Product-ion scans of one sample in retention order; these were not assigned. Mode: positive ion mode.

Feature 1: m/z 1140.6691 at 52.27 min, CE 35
[915.595, 1] [1010.549, 2] [1011.627, 4] [1053.867, 1] [1054.674, 2] [1081.745, 48] [1082.637, 100] [1083.640, 2] [1111.570, 1] [1112.523, 4] [1121.576, 14] [1122.576, 46] [1123.612, 1]

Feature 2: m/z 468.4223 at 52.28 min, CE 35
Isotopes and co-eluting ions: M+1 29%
[135.101, 47] [147.087, 47] [149.146, 100] [159.154, 37] [161.099, 56] [163.118, 62] [173.160, 36] [177.130, 34] [201.116, 46] [271.291, 36] [283.150, 42] [332.191, 38] [409.486, 83] [426.361, 60]

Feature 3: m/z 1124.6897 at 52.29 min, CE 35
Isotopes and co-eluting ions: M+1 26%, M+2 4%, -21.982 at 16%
[864.553, 2] [899.501, 2] [949.653, 1] [994.473, 1] [995.596, 6] [1038.669, 4] [1062.633, 1] [1066.494, 100] [1067.546, 4] [1096.574, 3] [1106.551, 25] [1107.640, 1]

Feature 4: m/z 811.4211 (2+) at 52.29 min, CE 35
[666.281, 14] [680.357, 67] [722.973, 14] [728.114, 6] [736.858, 100] [737.549, 28] [788.512, 26] [793.656, 10] [794.373, 4] [1066.397, 6] [1164.409, 9] [1165.463, 20] [1166.490, 7] [1222.476, 6]

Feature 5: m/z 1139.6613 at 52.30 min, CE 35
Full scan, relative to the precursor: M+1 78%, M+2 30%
[914.654, 1] [1010.442, 5] [1053.607, 3] [1081.525, 100] [1082.689, 3] [1111.581, 2] [1121.576, 38] [1122.508, 1]

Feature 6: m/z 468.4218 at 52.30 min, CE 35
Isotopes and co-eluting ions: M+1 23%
[133.123, 45] [135.111, 70] [147.084, 73] [149.184, 73] [159.177, 41] [161.189, 100] [173.134, 53] [175.214, 95] [187.156, 36] [189.194, 93] [191.193, 78] [203.141, 43] [229.256, 55] [409.418, 38]

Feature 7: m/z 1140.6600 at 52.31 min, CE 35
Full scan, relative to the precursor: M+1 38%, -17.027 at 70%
[915.623, 1] [1010.536, 1] [1011.595, 4] [1054.630, 3] [1081.646, 34] [1082.605, 100] [1083.536, 2] [1112.650, 4] [1121.801, 14] [1122.638, 39]

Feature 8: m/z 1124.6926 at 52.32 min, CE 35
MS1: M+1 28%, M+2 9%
[864.447, 1] [899.532, 1] [949.690, 2] [994.559, 3] [995.533, 7] [1038.601, 3] [1062.748, 2] [1065.649, 25] [1066.606, 100] [1067.552, 4] [1096.628, 4] [1105.656, 5] [1106.591, 27] [1107.537, 1]

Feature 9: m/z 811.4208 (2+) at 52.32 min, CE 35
[666.202, 11] [680.228, 59] [680.994, 23] [722.745, 15] [736.770, 100] [737.483, 38] [788.489, 29] [793.838, 12] [1066.415, 8] [1164.480, 8] [1165.509, 22] [1166.559, 7] [1221.682, 5] [1222.615, 10]

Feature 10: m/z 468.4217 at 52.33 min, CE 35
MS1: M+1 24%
[135.093, 100] [145.085, 66] [147.020, 53] [149.115, 99] [161.143, 64] [163.162, 35] [175.226, 69] [177.200, 46] [189.224, 41] [229.186, 46] [259.214, 37] [332.325, 30] [426.422, 39] [451.197, 29]

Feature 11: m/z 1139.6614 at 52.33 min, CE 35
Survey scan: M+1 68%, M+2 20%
[914.564, 1] [1010.497, 4] [1053.474, 3] [1081.552, 100] [1082.509, 3] [1111.493, 3] [1121.603, 38]

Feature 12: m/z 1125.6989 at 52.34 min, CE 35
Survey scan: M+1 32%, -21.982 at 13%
[865.491, 2] [950.674, 1] [995.558, 3] [996.682, 7] [1038.766, 1] [1039.636, 3] [1063.623, 1] [1065.670, 2] [1066.799, 33] [1067.626, 100] [1068.553, 4] [1097.693, 5] [1106.723, 5] [1107.662, 27]

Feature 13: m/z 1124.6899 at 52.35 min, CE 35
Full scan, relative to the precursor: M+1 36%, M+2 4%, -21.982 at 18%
[864.554, 2] [994.543, 3] [995.553, 8] [1037.700, 2] [1038.572, 4] [1062.705, 1] [1065.730, 43] [1066.637, 100] [1067.639, 4] [1095.675, 1] [1096.623, 4] [1105.814, 9] [1106.627, 27] [1107.572, 1]

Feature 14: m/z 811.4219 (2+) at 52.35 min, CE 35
[666.295, 12] [680.284, 45] [681.047, 10] [722.799, 10] [736.872, 100] [737.855, 6] [788.508, 20] [794.085, 5] [1065.444, 5] [1066.482, 4] [1164.688, 7] [1165.510, 15] [1166.487, 5] [1222.508, 7]

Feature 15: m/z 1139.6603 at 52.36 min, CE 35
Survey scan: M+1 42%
[879.469, 1] [914.489, 1] [1010.494, 4] [1053.567, 3] [1081.537, 100] [1082.602, 3] [1111.584, 4] [1121.574, 41] [1122.739, 1]

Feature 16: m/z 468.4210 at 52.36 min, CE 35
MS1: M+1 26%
[133.165, 40] [135.107, 100] [147.178, 91] [149.157, 76] [159.102, 70] [163.195, 75] [175.164, 91] [191.215, 83] [203.207, 68] [215.184, 43] [271.163, 35] [332.398, 71] [386.377, 44] [409.405, 79]

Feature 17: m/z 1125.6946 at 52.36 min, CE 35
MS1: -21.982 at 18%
[864.508, 2] [899.549, 2] [995.574, 8] [996.563, 8] [1038.613, 4] [1039.689, 4] [1066.060, 16] [1066.789, 100] [1067.668, 96] [1068.713, 3] [1096.566, 4] [1097.653, 4] [1106.592, 24] [1107.591, 29]

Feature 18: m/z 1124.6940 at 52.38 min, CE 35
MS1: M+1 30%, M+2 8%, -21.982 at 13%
[863.464, 1] [864.512, 2] [899.537, 2] [949.608, 1] [994.531, 2] [995.561, 7] [1038.604, 5] [1062.612, 3] [1066.039, 35] [1066.658, 100] [1067.668, 5] [1096.794, 3] [1106.580, 33] [1107.720, 2]

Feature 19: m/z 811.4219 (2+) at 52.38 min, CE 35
[666.234, 8] [680.384, 48] [722.961, 11] [728.021, 6] [736.920, 100] [737.883, 7] [788.447, 17] [793.684, 7] [801.960, 4] [1066.474, 6] [1164.585, 6] [1165.575, 13] [1166.588, 4] [1222.520, 5]

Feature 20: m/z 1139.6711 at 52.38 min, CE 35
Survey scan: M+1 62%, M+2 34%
[879.095, 1] [914.475, 1] [1010.451, 4] [1053.574, 3] [1081.550, 100] [1082.544, 3] [1111.567, 3] [1121.561, 36] [1122.638, 1]

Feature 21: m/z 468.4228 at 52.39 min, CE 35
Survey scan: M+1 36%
[135.079, 85] [145.154, 60] [149.148, 100] [159.194, 69] [161.174, 69] [163.171, 49] [175.077, 65] [187.162, 63] [189.233, 72] [217.190, 42] [332.386, 48] [400.443, 46] [409.394, 62] [426.474, 41]

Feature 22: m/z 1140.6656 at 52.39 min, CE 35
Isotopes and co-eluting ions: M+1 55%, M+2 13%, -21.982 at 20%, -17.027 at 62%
[915.455, 1] [1010.530, 2] [1011.556, 4] [1053.578, 2] [1054.620, 3] [1078.537, 1] [1081.509, 42] [1082.560, 100] [1083.663, 3] [1112.708, 2] [1121.580, 15] [1122.556, 40]

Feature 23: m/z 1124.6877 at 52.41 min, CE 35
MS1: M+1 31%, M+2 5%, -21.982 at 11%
[864.495, 3] [899.573, 1] [949.419, 1] [994.643, 2] [995.608, 7] [1037.753, 1] [1038.606, 3] [1062.727, 2] [1065.777, 33] [1066.631, 100] [1067.486, 3] [1096.650, 4] [1105.585, 5] [1106.604, 26]

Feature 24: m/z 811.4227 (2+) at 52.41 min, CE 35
[666.358, 19] [679.923, 15] [680.598, 53] [723.016, 15] [736.762, 100] [737.476, 35] [788.530, 18] [793.331, 7] [793.938, 7] [1066.536, 8] [1164.519, 7] [1165.524, 21] [1166.560, 8] [1222.574, 9]

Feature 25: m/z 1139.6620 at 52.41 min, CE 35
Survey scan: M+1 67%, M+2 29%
[914.438, 2] [1010.535, 5] [1053.566, 3] [1081.542, 100] [1082.698, 4] [1111.652, 3] [1121.606, 43] [1122.622, 2]

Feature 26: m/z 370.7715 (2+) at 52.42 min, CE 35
[232.682, 4] [264.257, 3] [279.248, 100] [296.405, 17] [297.126, 7] [315.176, 3] [320.305, 2] [328.870, 3] [349.886, 2] [352.736, 5] [353.690, 4] [355.226, 8] [409.361, 4] [681.480, 3]

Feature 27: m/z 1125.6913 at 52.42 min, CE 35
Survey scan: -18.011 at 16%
[864.496, 2] [865.452, 2] [995.588, 7] [996.590, 7] [1038.811, 3] [1039.658, 3] [1065.818, 10] [1066.626, 82] [1067.610, 100] [1068.623, 2] [1096.643, 3] [1097.701, 4] [1106.639, 21] [1107.655, 25]

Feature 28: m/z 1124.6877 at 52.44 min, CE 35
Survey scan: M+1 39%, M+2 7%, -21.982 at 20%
[863.828, 1] [864.627, 2] [949.532, 1] [994.668, 1] [995.645, 6] [1038.613, 4] [1062.729, 1] [1066.546, 100] [1067.689, 4] [1096.535, 4] [1106.580, 23] [1107.577, 1]

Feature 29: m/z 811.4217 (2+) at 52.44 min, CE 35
[666.197, 10] [680.275, 39] [681.095, 11] [722.864, 12] [736.930, 100] [737.969, 4] [788.290, 14] [789.006, 7] [793.833, 7] [1066.407, 6] [1164.415, 5] [1165.484, 16] [1166.542, 5] [1222.501, 6]

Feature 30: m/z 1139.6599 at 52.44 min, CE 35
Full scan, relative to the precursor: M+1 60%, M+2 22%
[879.506, 1] [1010.488, 4] [1053.463, 3] [1077.702, 1] [1081.572, 100] [1082.570, 3] [1111.596, 3] [1121.574, 39] [1122.589, 1]

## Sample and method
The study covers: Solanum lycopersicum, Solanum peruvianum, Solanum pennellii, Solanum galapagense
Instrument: LTQ-FT (Thermo Fisher Scientific)
This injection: cultivar: LA0372; organism: Solanum peruvianum; tissue: fruit
Data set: Comparison of fruit metabolites among tomato varieties 2
